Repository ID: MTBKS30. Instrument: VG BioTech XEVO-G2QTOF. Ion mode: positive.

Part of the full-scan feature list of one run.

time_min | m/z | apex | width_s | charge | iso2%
0.07 | 129.953 | 1.3e2 | 1 | - | -
0.08 | 241.885 | 1.2e2 | 2 | - | -
0.09 | 158.004 | 1.3e2 | 2 | - | -
0.11 | 135.947 | 2.2e2 | 3 | - | -
0.11 | 145.955 | 1.4e2 | 2 | - | -
0.13 | 143.959 | 3.0e2 | 4 | - | -
0.13 | 147.934 | 1.3e2 | 2 | - | -
0.14 | 142.960 | 2.2e2 | 2 | - | -
0.15 | 118.943 | 3.8e2 | 3 | - | -
0.15 | 142.965 | 1.5e2 | 2 | - | -
0.15 | 130.008 | 1.3e2 | 1 | - | -
0.16 | 171.999 | 1.4e2 | 3 | - | -
0.16 | 159.972 | 2.6e2 | 3 | - | -
0.20 | 182.961 | 1.3e2 | 12 | - | -
0.21 | 131.971 | 1.2e2 | 3 | - | -
0.22 | 149.932 | 1.6e2 | 5 | - | -
0.23 | 143.955 | 2.2e2 | 5 | - | -
0.23 | 153.127 | 1.3e2 | 3 | - | -
0.23 | 158.003 | 1.2e2 | 2 | - | -
0.23 | 117.935 | 2.0e2 | 2 | - | -
0.24 | 182.981 | 3.2e2 | 3 | - | -
0.24 | 107.951 | 1.5e2 | 5 | - | -
0.24 | 171.993 | 1.5e2 | 2 | - | -
0.25 | 186.980 | 1.3e2 | 7 | - | -
0.27 | 96.959 | 1.6e2 | 2 | - | -
0.28 | 156.964 | 1.8e2 | 11 | - | -
0.29 | 161.967 | 1.3e2 | 4 | - | -
0.30 | 182.961 | 2.0e2 | 2 | - | -
0.30 | 187.963 | 1.3e2 | 1 | - | -
0.31 | 154.966 | 1.3e2 | 4 | - | -
0.31 | 171.999 | 1.2e2 | 3 | - | -
0.32 | 142.962 | 2.4e2 | 4 | - | -
0.32 | 184.983 | 2.1e2 | 4 | - | -
0.32 | 145.928 | 1.4e2 | 4 | - | -
0.36 | 153.125 | 1.5e2 | 2 | - | -
0.36 | 186.982 | 1.1e2 | 6 | - | -
0.37 | 158.002 | 1.2e2 | 2 | - | -
0.38 | 145.930 | 2.2e2 | 2 | - | -
0.38 | 171.995 | 1.7e2 | 2 | - | -
0.38 | 145.955 | 1.2e2 | 2 | - | -
0.40 | 163.940 | 2.9e2 | 6 | - | -
0.40 | 169.977 | 1.4e2 | 2 | - | -
0.41 | 96.961 | 1.9e2 | 2 | - | -
0.42 | 107.950 | 2.0e2 | 3 | - | -
0.42 | 149.928 | 1.9e2 | 3 | - | -
0.42 | 159.972 | 1.9e2 | 4 | - | -
0.42 | 154.993 | 1.3e2 | 2 | - | -
0.45 | 117.933 | 2.4e2 | 4 | - | -
0.45 | 154.966 | 1.4e2 | 2 | - | -
0.46 | 223.063 | 1.5e2 | 1 | - | -
0.46 | 156.966 | 1.6e2 | 3 | - | -
0.46 | 171.991 | 1.4e2 | 3 | - | -
0.48 | 97.969 | 1.8e2 | 9 | - | -
0.51 | 142.961 | 2.4e2 | 5 | - | -
0.52 | 139.963 | 2.3e2 | 3 | - | -
0.52 | 184.985 | 2.0e2 | 4 | - | -
0.52 | 182.961 | 1.4e2 | 2 | - | -
0.53 | 113.961 | 3.3e2 | 2 | - | -
0.53 | 118.943 | 2.0e2 | 3 | - | -
0.53 | 145.930 | 2.2e2 | 6 | - | -
0.53 | 96.959 | 2.1e2 | 2 | - | -
0.53 | 159.971 | 2.1e2 | 2 | - | -
0.54 | 117.933 | 2.6e2 | 2 | - | -
0.54 | 145.954 | 1.1e2 | 2 | - | -
0.54 | 147.928 | 1.1e2 | 5 | - | -
0.55 | 96.963 | 1.6e2 | 3 | - | -
0.56 | 143.961 | 2.7e2 | 9 | - | -
0.57 | 113.964 | 2.8e2 | 4 | - | -
0.57 | 107.948 | 2.1e2 | 2 | - | -
0.57 | 147.932 | 1.5e2 | 8 | - | -
0.57 | 156.966 | 1.6e2 | 5 | - | -
0.58 | 111.021 | 1.4e2 | 5 | - | -
0.59 | 171.150 | 1.4e2 | 2 | - | -
0.59 | 97.969 | 1.9e2 | 2 | - | -
0.60 | 163.941 | 2.5e2 | 6 | - | -
0.60 | 156.963 | 1.8e2 | 2 | - | -
0.60 | 159.971 | 2.2e2 | 2 | - | -
0.60 | 171.993 | 1.6e2 | 5 | - | -
0.61 | 113.963 | 2.8e2 | 7 | - | -
0.61 | 117.934 | 2.2e2 | 7 | - | -
0.62 | 182.959 | 1.2e2 | 3 | - | -
0.63 | 149.933 | 1.2e2 | 4 | - | -
0.66 | 159.967 | 3.8e2 | 5 | - | -
0.67 | 142.957 | 1.8e2 | 2 | - | -
0.67 | 154.965 | 1.8e2 | 2 | - | -
0.67 | 128.975 | 1.2e2 | 3 | - | -
0.68 | 113.967 | 1.7e2 | 4 | - | -
0.72 | 221.933 | 1.6e2 | 4 | - | -
0.73 | 74.032 | 3.8e2 | 4 | - | -
0.73 | 314.959 | 3.2e2 | 4 | - | -
0.73 | 83.038 | 2.1e2 | 4 | - | -
0.73 | 95.042 | 2.1e2 | 6 | - | -
0.73 | 94.546 | 1.9e2 | 6 | - | -
0.86 | 173.128 | 3.6e2 | 8 | - | -
0.88 | 116.034 | 3.8e2 | 4 | - | -
0.89 | 131.048 | 3.4e2 | 9 | - | -
0.93 | 859.132 | 1.8e2 | 9 | - | -
0.93 | 491.171 | 1.2e2 | 7 | - | -
0.95 | 69.033 | 3.0e2 | 3 | - | -
0.95 | 150.077 | 2.8e2 | 3 | - | -
0.95 | 204.087 | 2.7e2 | 9 | - | -
0.95 | 576.091 | 2.4e2 | 4 | - | -
0.95 | 109.027 | 2.3e2 | 8 | - | -
0.95 | 140.105 | 1.5e2 | 8 | - | -
0.97 | 411.162 | 4.0e2 | 4 | - | -
0.97 | 495.023 | 2.4e2 | 10 | - | -
0.97 | 139.036 | 2.2e2 | 8 | - | -
0.97 | 173.091 | 1.6e2 | 10 | - | -
0.99 | 379.175 | 4.0e2 | 5 | - | -
1.00 | 442.966 | 3.0e2 | 7 | - | -
1.00 | 368.004 | 1.4e2 | 10 | - | -
1.00 | 276.994 | 1.2e2 | 8 | - | -
1.02 | 311.091 | 2.0e2 | 8 | - | -
1.02 | 144.100 | 1.5e2 | 12 | - | -
1.02 | 186.998 | 1.5e2 | 6 | - | -
1.02 | 171.027 | 1.2e2 | 8 | - | -
1.07 | 321.959 | 3.8e2 | 12 | - | -
1.10 | 229.972 | 2.5e2 | 13 | - | -
1.10 | 113.964 | 2.4e2 | 7 | - | -
1.10 | 181.042 | 1.9e2 | 4 | - | -
1.10 | 177.954 | 1.5e2 | 5 | - | -
1.10 | 290.085 | 1.4e2 | 8 | - | -
1.10 | 348.050 | 1.2e2 | 9 | - | -
1.11 | 150.079 | 2.8e2 | 4 | - | -
1.11 | 363.972 | 2.4e2 | 7 | - | -
1.11 | 89.022 | 2.2e2 | 8 | - | -
1.11 | 206.953 | 1.9e2 | 3 | - | -
1.11 | 334.967 | 1.4e2 | 4 | - | -
1.11 | 286.925 | 1.3e2 | 8 | - | -
1.11 | 361.052 | 1.2e2 | 8 | - | -
1.13 | 102.057 | 2.3e2 | 2 | - | -
1.13 | 113.023 | 1.5e2 | 7 | - | -
1.13 | 256.128 | 1.5e2 | 6 | - | -
1.14 | 230.989 | 4.0e2 | 6 | - | -
1.14 | 229.123 | 2.3e2 | 7 | - | -
1.14 | 181.046 | 2.7e2 | 4 | - | -
1.14 | 364.981 | 2.1e2 | 4 | - | -
1.14 | 85.027 | 1.5e2 | 4 | - | -
1.14 | 247.956 | 1.2e2 | 3 | - | -
1.14 | 382.086 | 1.1e2 | 4 | - | -
1.15 | 143.032 | 1.5e2 | 12 | - | -
1.15 | 131.033 | 1.4e2 | 13 | - | -
1.15 | 303.067 | 1.1e2 | 7 | - | -
1.18 | 381.191 | 2.6e2 | 3 | - | -
1.18 | 162.076 | 1.8e2 | 4 | - | -
1.19 | 174.073 | 2.7e2 | 4 | - | -
1.19 | 143.959 | 1.2e2 | 4 | - | -
1.20 | 128.950 | 2.3e2 | 11 | - | -
1.20 | 113.961 | 1.7e2 | 4 | - | -
1.22 | 130.965 | 2.9e2 | 6 | - | -
1.23 | 115.038 | 2.2e2 | 2 | - | -
1.23 | 205.944 | 1.6e2 | 3 | - | -
1.23 | 381.079 | 4.0e2 | 2 | - | -
1.23 | 307.077 | 1.8e2 | 3 | - | -
1.24 | 144.099 | 2.2e2 | 5 | - | -
1.24 | 101.021 | 1.4e2 | 6 | - | -
1.25 | 144.103 | 2.9e2 | 6 | - | -
1.26 | 381.086 | 2.3e2 | 2 | - | -
1.26 | 189.122 | 1.1e2 | 2 | - | -
1.26 | 217.130 | 1.4e2 | 3 | - | -
1.28 | 203.048 | 1.9e2 | 4 | - | -
1.28 | 283.199 | 3.2e2 | 8 | - | -
1.28 | 150.060 | 2.6e2 | 3 | - | -
1.28 | 263.960 | 1.9e2 | 5 | - | -
1.28 | 395.119 | 1.2e2 | 7 | - | -
1.29 | 335.068 | 1.2e2 | 5 | - | -
1.32 | 245.085 | 3.7e2 | 5 | - | -
1.32 | 393.985 | 3.6e2 | 5 | - | -
1.32 | 381.083 | 2.8e2 | 5 | - | -
1.32 | 348.067 | 2.4e2 | 4 | - | -
1.32 | 426.011 | 2.4e2 | 5 | - | -
1.32 | 223.064 | 1.6e2 | 12 | - | -
1.32 | 438.988 | 1.5e2 | 6 | - | -
1.32 | 98.985 | 1.4e2 | 7 | - | -
1.32 | 276.112 | 1.2e2 | 8 | - | -
1.34 | 382.024 | 2.7e2 | 7 | - | -
1.34 | 622.087 | 2.3e2 | 7 | - | -
1.34 | 437.964 | 1.9e2 | 6 | - | -
1.34 | 85.028 | 1.4e2 | 7 | - | -
1.34 | 525.200 | 1.3e2 | 8 | - | -
1.34 | 134.045 | 1.3e2 | 9 | - | -
1.35 | 100.041 | 3.4e2 | 7 | - | -
1.35 | 413.159 | 2.4e2 | 6 | - | -
1.37 | 624.101 | 2.4e2 | 4 | - | -
1.38 | 180.048 | 3.8e2 | 12 | - | -
1.38 | 251.070 | 2.4e2 | 7 | - | -
1.38 | 235.056 | 1.4e2 | 4 | - | -
1.40 | 291.066 | 3.7e2 | 7 | - | -
1.40 | 541.077 | 2.1e2 | 7 | - | -
1.40 | 317.018 | 1.9e2 | 7 | - | -
1.40 | 233.982 | 1.6e2 | 6 | - | -
1.40 | 668.085 | 1.4e2 | 6 | - | -
1.40 | 305.970 | 1.2e2 | 9 | - | -
1.41 | 181.044 | 2.6e2 | 7 | - | -
1.41 | 482.103 | 1.6e2 | 5 | - | -
1.41 | 130.968 | 1.6e2 | 9 | - | -
1.45 | 444.177 | 3.8e2 | 6 | - | -
1.45 | 527.203 | 2.8e2 | 4 | - | -
1.45 | 116.070 | 2.8e2 | 7 | - | -
1.45 | 580.117 | 2.4e2 | 7 | - | -
1.45 | 565.173 | 2.1e2 | 5 | - | -
1.47 | 305.965 | 1.5e2 | 9 | - | -
1.47 | 444.160 | 1.3e2 | 6 | - | -
1.47 | 509.036 | 1.2e2 | 12 | - | -
1.48 | 304.057 | 2.2e2 | 7 | - | -
1.48 | 407.035 | 1.2e2 | 7 | - | -
1.48 | 407.020 | 1.2e2 | 12 | - | -
1.49 | 102.056 | 1.9e2 | 3 | - | -
1.49 | 391.985 | 1.5e2 | 4 | - | -
1.49 | 166.071 | 1.5e2 | 11 | - | -
1.51 | 215.015 | 1.6e2 | 3 | - | -
1.51 | 201.958 | 3.4e2 | 2 | - | -
1.51 | 233.057 | 1.5e2 | 2 | - | -
1.51 | 297.082 | 1.1e2 | 7 | - | -
1.52 | 381.082 | 1.8e2 | 11 | - | -
1.52 | 287.975 | 1.6e2 | 9 | - | -
1.52 | 382.025 | 1.4e2 | 7 | - | -
1.52 | 68.995 | 1.2e2 | 2 | - | -
1.53 | 158.962 | 2.4e2 | 4 | 1 | -
1.53 | 111.077 | 1.4e2 | 4 | - | -
1.54 | 291.952 | 3.2e2 | 9 | - | -
1.54 | 332.563 | 3.0e2 | 6 | - | -
1.54 | 664.121 | 1.6e2 | 3 | - | -
1.55 | 183.966 | 1.4e2 | 5 | - | -
1.56 | 123.055 | 2.2e2 | 5 | - | -
1.56 | 188.095 | 1.2e2 | 5 | - | -
1.59 | 179.051 | 1.7e2 | 2 | - | -
1.59 | 664.128 | 1.4e2 | 6 | - | -
1.59 | 147.080 | 1.2e2 | 6 | - | -
1.61 | 142.102 | 1.7e2 | 6 | - | -
1.61 | 190.067 | 1.7e2 | 4 | - | -
1.61 | 127.037 | 1.2e2 | 2 | - | -
1.63 | 179.047 | 1.6e2 | 2 | - | -
1.63 | 310.085 | 1.4e2 | 5 | - | -
1.63 | 143.960 | 1.2e2 | 15 | - | -
1.64 | 113.962 | 1.6e2 | 8 | - | -
1.64 | 175.019 | 1.4e2 | 6 | - | -
1.65 | 228.123 | 2.8e2 | 4 | - | -
1.65 | 228.967 | 2.0e2 | 6 | - | -
1.65 | 120.068 | 1.2e2 | 3 | - | -
1.66 | 144.065 | 1.5e2 | 2 | - | -
1.66 | 175.024 | 1.4e2 | 6 | - | -
1.66 | 147.031 | 1.1e2 | 2 | - | -
1.67 | 157.011 | 2.5e2 | 10 | - | -
1.67 | 373.225 | 1.5e2 | 3 | - | -
1.67 | 321.217 | 1.3e2 | 1 | - | -
1.68 | 190.071 | 2.7e2 | 11 | - | -
1.68 | 111.005 | 1.2e2 | 6 | - | -
1.68 | 182.989 | 1.2e2 | 3 | - | -
1.68 | 102.051 | 1.2e2 | 4 | - | -
1.69 | 335.950 | 1.3e2 | 3 | - | -
1.70 | 389.108 | 2.4e2 | 5 | - | -
1.70 | 128.950 | 2.7e2 | 7 | - | -
1.74 | 179.045 | 1.2e2 | 5 | - | -
1.74 | 111.080 | 3.8e2 | 3 | - | -
1.74 | 172.059 | 2.7e2 | 4 | - | -
1.74 | 84.046 | 2.0e2 | 7 | - | -
1.74 | 136.073 | 1.7e2 | 2 | - | -
1.74 | 332.130 | 1.6e2 | 6 | - | -
1.74 | 321.203 | 1.4e2 | 6 | - | -
1.75 | 198.149 | 2.2e2 | 7 | - | -
1.75 | 213.980 | 2.2e2 | 3 | - | -
1.75 | 405.115 | 2.2e2 | 5 | - | -
1.75 | 113.034 | 2.0e2 | 7 | - | -
1.76 | 251.141 | 2.4e2 | 3 | - | -
1.76 | 332.138 | 1.8e2 | 5 | - | -
1.76 | 84.042 | 1.2e2 | 6 | - | -
1.77 | 130.969 | 2.7e2 | 8 | - | -
1.77 | 230.980 | 1.9e2 | 5 | - | -
1.77 | 247.129 | 1.5e2 | 4 | - | -
1.77 | 407.994 | 1.5e2 | 4 | - | -
1.78 | 116.069 | 2.9e2 | 9 | - | -
1.78 | 73.028 | 1.6e2 | 4 | - | -
1.79 | 247.075 | 2.1e2 | 4 | - | -
1.79 | 309.090 | 1.6e2 | 9 | - | -
1.79 | 171.990 | 1.2e2 | 5 | - | -
1.80 | 170.062 | 2.1e2 | 4 | - | -
1.80 | 194.068 | 1.7e2 | 4 | - | -
1.80 | 103.040 | 1.5e2 | 3 | - | -
1.81 | 275.567 | 3.4e2 | 5 | - | -
1.81 | 355.070 | 2.1e2 | 4 | - | -
1.82 | 116.072 | 2.1e2 | 7 | - | -
1.82 | 166.080 | 1.9e2 | 2 | - | -
1.82 | 87.101 | 1.6e2 | 8 | - | -
1.82 | 241.153 | 1.4e2 | 10 | - | -
1.87 | 136.061 | 3.4e2 | 4 | - | -
1.87 | 147.558 | 2.8e2 | 4 | - | -
1.87 | 242.034 | 2.7e2 | 3 | - | -
1.87 | 258.029 | 2.0e2 | 3 | - | -
1.87 | 216.123 | 1.7e2 | 6 | - | -
1.87 | 179.044 | 1.2e2 | 7 | - | -
1.88 | 316.079 | 1.3e2 | 6 | - | -
1.89 | 202.991 | 2.0e2 | 5 | - | -
1.89 | 176.034 | 1.5e2 | 4 | - | -
1.89 | 128.105 | 1.2e2 | 6 | - | -
1.90 | 200.163 | 2.3e2 | 5 | - | -
1.90 | 405.097 | 1.6e2 | 3 | - | -
1.90 | 84.043 | 1.3e2 | 3 | - | -
1.91 | 259.072 | 1.6e2 | 3 | - | -
1.91 | 143.038 | 1.4e2 | 3 | - | -
1.91 | 269.148 | 1.2e2 | 3 | - | -
1.91 | 140.103 | 2.4e2 | 2 | - | -
1.91 | 182.986 | 2.3e2 | 2 | - | -
1.91 | 127.038 | 1.7e2 | 3 | - | -
1.91 | 147.075 | 1.3e2 | 8 | - | -
1.92 | 113.965 | 1.4e2 | 5 | - | -
1.92 | 140.109 | 3.2e2 | 3 | - | -
1.92 | 158.002 | 1.2e2 | 2 | - | -
1.93 | 171.062 | 2.0e2 | 4 | - | -
1.93 | 138.051 | 1.8e2 | 2 | - | -
1.93 | 98.982 | 1.8e2 | 2 | - | -
1.94 | 148.060 | 1.9e2 | 13 | - | -
1.94 | 143.033 | 1.4e2 | 8 | - | -
1.94 | 137.039 | 1.4e2 | 2 | - | -
1.94 | 229.155 | 1.8e2 | 3 | - | -
1.94 | 128.106 | 1.2e2 | 4 | - | -
1.94 | 186.076 | 2.9e2 | 4 | - | -
1.94 | 184.984 | 1.9e2 | 8 | - | -
1.94 | 111.019 | 1.2e2 | 9 | - | -
1.95 | 186.955 | 2.0e2 | 4 | - | -
1.95 | 193.066 | 3.1e2 | 1 | - | -
1.95 | 129.019 | 2.9e2 | 3 | - | -
1.95 | 169.975 | 1.6e2 | 9 | - | -
1.95 | 110.020 | 1.6e2 | 3 | - | -
1.95 | 310.092 | 1.6e2 | 4 | - | -
1.95 | 114.973 | 1.4e2 | 2 | - | -
1.96 | 325.140 | 3.3e2 | 2 | - | -
1.96 | 307.580 | 2.6e2 | 4 | - | -
1.96 | 139.036 | 1.6e2 | 8 | - | -
1.96 | 116.052 | 1.4e2 | 3 | - | -
1.96 | 259.079 | 1.2e2 | 3 | - | -
1.97 | 291.077 | 1.9e2 | 2 | - | -
1.98 | 110.021 | 2.1e2 | 3 | - | -
1.98 | 111.044 | 1.8e2 | 6 | - | -
1.98 | 217.065 | 1.6e2 | 6 | - | -
1.98 | 131.069 | 1.3e2 | 6 | - | -
1.99 | 165.055 | 2.5e2 | 6 | - | -
1.99 | 467.051 | 2.3e2 | 6 | - | -
1.99 | 413.073 | 1.4e2 | 6 | - | -
1.99 | 409.048 | 1.4e2 | 5 | - | -
1.99 | 184.060 | 1.2e2 | 3 | - | -
2.02 | 162.059 | 3.6e2 | 4 | - | -
2.02 | 221.090 | 3.5e2 | 4 | - | -
2.02 | 180.088 | 2.6e2 | 4 | - | -
2.02 | 175.088 | 2.4e2 | 4 | - | -
2.02 | 137.059 | 1.8e2 | 5 | - | -
2.02 | 181.050 | 1.3e2 | 5 | - | -
2.02 | 114.055 | 1.3e2 | 4 | - | -
2.03 | 409.057 | 1.6e2 | 6 | - | -
2.03 | 498.002 | 1.3e2 | 4 | - | -
2.03 | 157.048 | 3.6e2 | 5 | - | -
2.03 | 426.022 | 3.5e2 | 7 | - | -
2.03 | 307.590 | 1.9e2 | 5 | - | -
2.04 | 144.064 | 2.1e2 | 4 | - | -
2.04 | 148.062 | 1.7e2 | 6 | - | -
2.04 | 153.126 | 1.5e2 | 5 | - | -
2.04 | 129.051 | 1.2e2 | 6 | - | -
2.05 | 153.038 | 3.0e2 | 3 | - | -
2.05 | 209.092 | 2.6e2 | 3 | - | -
2.05 | 353.137 | 2.5e2 | 4 | - | -
2.05 | 186.959 | 2.0e2 | 3 | - | -
2.05 | 145.051 | 1.9e2 | 7 | - | -
2.05 | 320.013 | 1.5e2 | 4 | - | -
2.06 | 166.086 | 3.1e2 | 6 | - | -
2.06 | 129.057 | 2.6e2 | 3 | - | -
2.07 | 307.091 | 2.2e2 | 2 | - | -
2.07 | 147.066 | 1.8e2 | 7 | - | -
2.07 | 320.020 | 1.6e2 | 4 | - | -
2.07 | 127.041 | 1.3e2 | 3 | - | -
2.07 | 116.070 | 3.5e2 | 2 | - | -
2.07 | 253.128 | 2.5e2 | 2 | - | -
2.07 | 432.222 | 1.8e2 | 3 | - | -
2.07 | 292.049 | 1.4e2 | 6 | - | -
2.08 | 308.082 | 2.4e2 | 3 | - | -
2.08 | 128.953 | 2.2e2 | 4 | - | -
2.08 | 85.028 | 1.4e2 | 2 | - | -
2.08 | 305.068 | 2.5e2 | 1 | - | -
2.09 | 116.073 | 2.6e2 | 3 | - | -
2.09 | 148.059 | 2.2e2 | 2 | - | -
2.09 | 163.062 | 1.5e2 | 3 | - | -
2.09 | 662.186 | 3.6e2 | 4 | - | -
2.09 | 453.137 | 3.2e2 | 5 | - | -
2.10 | 307.085 | 3.7e2 | 2 | - | -
2.10 | 239.178 | 3.3e2 | 3 | - | -
2.10 | 166.090 | 1.6e2 | 4 | - | -
2.10 | 145.047 | 1.5e2 | 4 | - | -
2.10 | 96.960 | 1.2e2 | 3 | - | -
2.10 | 272.078 | 3.1e2 | 3 | - | -
2.10 | 210.077 | 1.5e2 | 2 | - | -
2.10 | 134.043 | 1.3e2 | 3 | - | -
2.11 | 171.991 | 1.8e2 | 5 | - | -
2.11 | 180.099 | 1.2e2 | 3 | - | -
2.12 | 110.020 | 2.0e2 | 2 | - | -
2.12 | 259.130 | 1.8e2 | 4 | - | -
2.12 | 251.142 | 1.8e2 | 3 | - | -
2.12 | 209.044 | 1.8e2 | 3 | - | -
2.12 | 98.985 | 1.2e2 | 2 | - | -
2.12 | 300.142 | 1.3e2 | 3 | - | -
2.13 | 308.193 | 2.2e2 | 4 | - | -
2.14 | 286.143 | 1.9e2 | 4 | - | -
